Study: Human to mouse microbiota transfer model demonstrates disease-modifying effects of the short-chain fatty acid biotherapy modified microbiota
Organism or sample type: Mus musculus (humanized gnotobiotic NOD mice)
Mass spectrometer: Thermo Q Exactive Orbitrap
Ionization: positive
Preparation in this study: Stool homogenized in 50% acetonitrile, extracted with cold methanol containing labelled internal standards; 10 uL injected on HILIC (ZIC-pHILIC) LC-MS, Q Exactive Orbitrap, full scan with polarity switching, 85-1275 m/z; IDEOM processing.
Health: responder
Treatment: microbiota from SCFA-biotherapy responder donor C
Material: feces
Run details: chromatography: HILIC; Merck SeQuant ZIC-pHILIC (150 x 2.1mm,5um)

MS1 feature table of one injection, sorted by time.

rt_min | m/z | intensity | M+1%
5.98 | 144.1022 | 1.3e6 | -
5.98 | 234.1340 | 1.2e6 | -
5.98 | 310.1459 | 1.1e6 | -
5.98 | 323.1241 | 1.1e6 | -
5.98 | 259.1287 | 1.0e6 | -
5.99 | 283.1414 | 3.7e6 | -
5.99 | 200.0923 | 3.4e6 | -
5.99 | 281.1497 | 2.3e6 | -
5.99 | 255.1335 | 2.0e6 | -
5.99 | 342.1539 | 1.9e6 | -
5.99 | 270.1338 | 1.5e6 | -
5.99 | 198.1131 | 1.2e6 | -
5.99 | 307.1287 | 1.1e6 | -
5.99 | 290.1368 | 1.1e6 | -
6.01 | 281.0921 | 2.8e6 | -
6.01 | 268.1178 | 2.3e6 | -
6.01 | 225.0760 | 2.0e6 | -
6.01 | 216.1235 | 1.8e6 | -
6.01 | 284.1123 | 1.7e6 | -
6.01 | 228.1233 | 1.7e6 | -
6.01 | 226.1189 | 1.5e6 | -
6.01 | 253.1185 | 1.5e6 | -
6.01 | 100.0826 | 1.5e6 | -
6.01 | 326.1582 | 1.3e6 | -
6.01 | 350.1558 | 1.3e6 | -
6.01 | 201.0763 | 1.2e6 | -
6.01 | 305.1496 | 1.1e6 | -
6.01 | 473.2142 | 1.1e6 | -
6.01 | 216.0871 | 1.1e6 | -
6.01 | 300.1435 | 9.8e5 | -
6.02 | 141.1138 | 1.6e6 | -
6.02 | 293.1133 | 1.3e6 | -
6.02 | 284.1475 | 1.3e6 | -
6.02 | 574.4470 | 1.2e6 | -
6.02 | 165.0549 | 1.2e6 | -
6.02 | 111.0443 | 1.2e6 | -
6.02 | 264.0867 | 1.2e6 | -
6.02 | 195.0657 | 9.6e5 | -
6.04 | 127.0389 | 4.6e6 | -
6.04 | 235.1080 | 4.6e6 | -
6.04 | 243.0868 | 3.5e6 | -
6.04 | 225.1234 | 3.3e6 | -
6.04 | 310.1281 | 3.1e6 | -
6.04 | 266.1022 | 2.7e6 | -
6.04 | 182.0811 | 2.3e6 | -
6.04 | 224.0922 | 2.0e6 | -
6.04 | 232.1183 | 1.6e6 | -
6.04 | 408.1660 | 1.0e6 | -
6.05 | 174.1129 | 2.8e6 | -
6.05 | 294.0972 | 2.8e6 | -
6.05 | 172.0972 | 2.6e6 | -
6.05 | 229.1186 | 1.6e6 | -
6.07 | 334.1646 | 1.7e6 | -
6.07 | 202.1079 | 1.6e6 | -
6.07 | 326.1231 | 1.4e6 | -
6.07 | 283.1280 | 1.1e6 | -
6.08 | 230.1028 | 2.8e6 | -
6.08 | 174.0765 | 1.4e6 | -
6.08 | 255.1094 | 1.4e6 | -
6.08 | 314.1228 | 1.3e6 | -
6.08 | 256.1297 | 1.2e6 | -
6.08 | 266.1245 | 1.2e6 | -
6.08 | 192.0871 | 1.1e6 | -
6.10 | 236.0924 | 2.5e6 | -
6.10 | 271.1291 | 1.7e6 | -
6.10 | 100.0849 | 1.7e6 | -
6.10 | 285.1566 | 1.3e6 | -
6.10 | 100.0636 | 1.2e6 | -
6.10 | 223.1080 | 9.6e5 | -
6.11 | 244.1183 | 2.2e6 | -
6.11 | 274.1285 | 1.4e6 | -
6.11 | 100.0693 | 1.3e6 | -
6.11 | 271.0302 | 1.1e6 | -
6.11 | 268.1300 | 9.6e5 | -
6.13 | 214.1079 | 2.2e6 | -
6.13 | 255.1013 | 1.2e6 | -
6.14 | 186.0766 | 3.9e6 | -
6.14 | 170.0816 | 1.7e6 | -
6.14 | 234.0768 | 1.6e6 | -
6.14 | 231.1343 | 1.5e6 | -
6.16 | 382.1484 | 2.7e6 | -
6.16 | 140.0709 | 1.7e6 | -
6.16 | 218.1027 | 1.7e6 | -
6.16 | 248.1141 | 1.5e6 | -
6.16 | 197.0926 | 1.2e6 | -
6.16 | 251.1029 | 1.2e6 | -
6.17 | 214.1191 | 1.6e6 | -
6.17 | 132.1022 | 1.2e6 | -
6.17 | 378.1184 | 1.0e6 | -
6.19 | 188.0923 | 1.7e6 | -
6.19 | 190.0503 | 1.7e6 | -
6.19 | 255.0436 | 1.4e6 | -
6.23 | 127.0504 | 1.9e6 | -
6.23 | 100.0819 | 1.5e6 | -
6.23 | 301.1034 | 1.3e6 | -
6.23 | 192.1388 | 1.3e6 | -
6.23 | 354.1549 | 1.1e6 | -
6.29 | 101.0729 | 9.6e5 | -
6.31 | 255.0224 | 1.1e6 | -
6.34 | 142.0865 | 3.9e6 | -
6.37 | 338.1368 | 1.1e6 | -
6.46 | 334.0898 | 1.5e6 | -
6.51 | 255.1172 | 1.3e6 | -
6.51 | 100.0661 | 1.2e6 | -
6.54 | 277.0475 | 2.6e6 | 24
6.54 | 130.0977 | 9.9e5 | -
6.55 | 100.0635 | 1.1e6 | -
6.57 | 188.1286 | 2.2e6 | -
6.57 | 195.1232 | 2.1e6 | -
6.57 | 239.1393 | 2.1e6 | -
6.57 | 355.1865 | 1.8e6 | -
6.57 | 273.1232 | 1.1e6 | -
6.57 | 288.1432 | 1.1e6 | -
6.58 | 217.1550 | 3.6e6 | -
6.58 | 295.1652 | 2.8e6 | -
6.58 | 255.0375 | 2.1e6 | -
6.58 | 130.0865 | 2.1e6 | -
6.58 | 254.1138 | 1.9e6 | -
6.58 | 242.1025 | 1.7e6 | -
6.58 | 249.1262 | 1.1e6 | -
6.58 | 425.1915 | 1.0e6 | -
6.58 | 335.1609 | 9.9e5 | -
6.60 | 254.1503 | 4.9e6 | -
6.60 | 563.1377 | 2.3e6 | -
6.60 | 206.0844 | 1.7e6 | -
6.60 | 337.1396 | 1.7e6 | -
6.61 | 306.1487 | 3.2e6 | -
6.61 | 281.1132 | 1.1e6 | -
6.63 | 169.0975 | 1.8e6 | -
6.63 | 156.0658 | 1.8e6 | -
6.63 | 100.0868 | 1.4e6 | -
6.63 | 365.1446 | 1.1e6 | -
6.65 | 151.0968 | 2.5e6 | -
6.66 | 309.0869 | 2.0e6 | -
6.68 | 158.0815 | 2.9e6 | -
6.69 | 309.0373 | 2.4e6 | -
6.69 | 235.0604 | 1.3e6 | -
6.72 | 100.0690 | 1.6e6 | -
6.74 | 219.1344 | 1.0e6 | -
6.75 | 134.0814 | 1.7e6 | -
6.77 | 237.0870 | 1.3e6 | -
6.78 | 155.0818 | 3.7e6 | -
6.80 | 273.0982 | 5.2e6 | 14
6.80 | 235.1194 | 3.0e6 | -
6.80 | 283.1080 | 2.0e6 | -
6.80 | 100.0827 | 1.2e6 | -
6.83 | 100.0860 | 1.8e6 | -
6.87 | 124.0588 | 3.2e6 | -
6.89 | 161.1006 | 2.2e6 | -
6.90 | 199.1083 | 2.1e6 | -
6.90 | 218.0929 | 2.0e6 | 23
6.95 | 212.1040 | 1.4e6 | -
6.95 | 295.0801 | 9.6e5 | -
6.97 | 130.1593 | 1.2e6 | -
7.00 | 100.0647 | 1.4e6 | -
7.01 | 128.9537 | 1.2e6 | -
7.20 | 124.0395 | 1.6e6 | -
7.33 | 471.3465 | 1.2e6 | -
7.38 | 276.1960 | 1.9e6 | 29
7.38 | 119.0817 | 1.3e6 | -
7.38 | 103.0867 | 1.2e6 | -
7.39 | 310.2745 | 2.0e6 | -
7.45 | 452.3221 | 1.6e6 | -
7.47 | 255.0375 | 1.5e6 | -
7.47 | 255.0876 | 1.4e6 | -
7.47 | 300.2901 | 1.3e6 | 26
7.48 | 410.3268 | 1.4e6 | 30
7.50 | 144.9825 | 2.2e6 | -
7.50 | 462.2626 | 1.1e6 | 31
7.51 | 538.2820 | 2.3e6 | 29
7.53 | 480.2785 | 2.3e6 | 28
7.53 | 651.3615 | 1.7e6 | 36
7.53 | 195.1232 | 1.2e6 | -
7.53 | 146.9806 | 1.0e6 | -
7.55 | 522.3559 | 5.0e6 | 29
7.55 | 516.2999 | 4.5e6 | 39
7.55 | 498.2894 | 2.9e6 | 28
7.55 | 245.1864 | 2.5e6 | -
7.56 | 524.3713 | 2.2e6 | 34
7.56 | 568.3407 | 2.0e6 | 35
7.56 | 586.3430 | 1.5e6 | -
7.56 | 531.3116 | 1.2e6 | -
7.56 | 424.3073 | 1.2e6 | -
7.58 | 231.1708 | 5.2e6 | 15
7.58 | 943.5271 | 2.0e6 | 38
7.58 | 603.3042 | 1.2e6 | -
7.59 | 362.2541 | 3.4e6 | -
7.59 | 630.2984 | 3.2e6 | -
7.59 | 453.8459 | 1.9e6 | -
7.59 | 621.3146 | 1.8e6 | 54
7.59 | 149.0747 | 1.7e6 | -
7.59 | 348.1440 | 1.6e6 | -
7.59 | 549.3240 | 1.3e6 | -
7.61 | 281.0924 | 3.4e6 | -
7.61 | 701.4952 | 2.3e6 | -
7.61 | 309.2065 | 1.5e6 | -
7.61 | 397.1978 | 1.4e6 | -
7.61 | 482.3250 | 1.2e6 | -
7.62 | 219.0869 | 3.7e6 | -
7.62 | 611.2664 | 3.4e6 | -
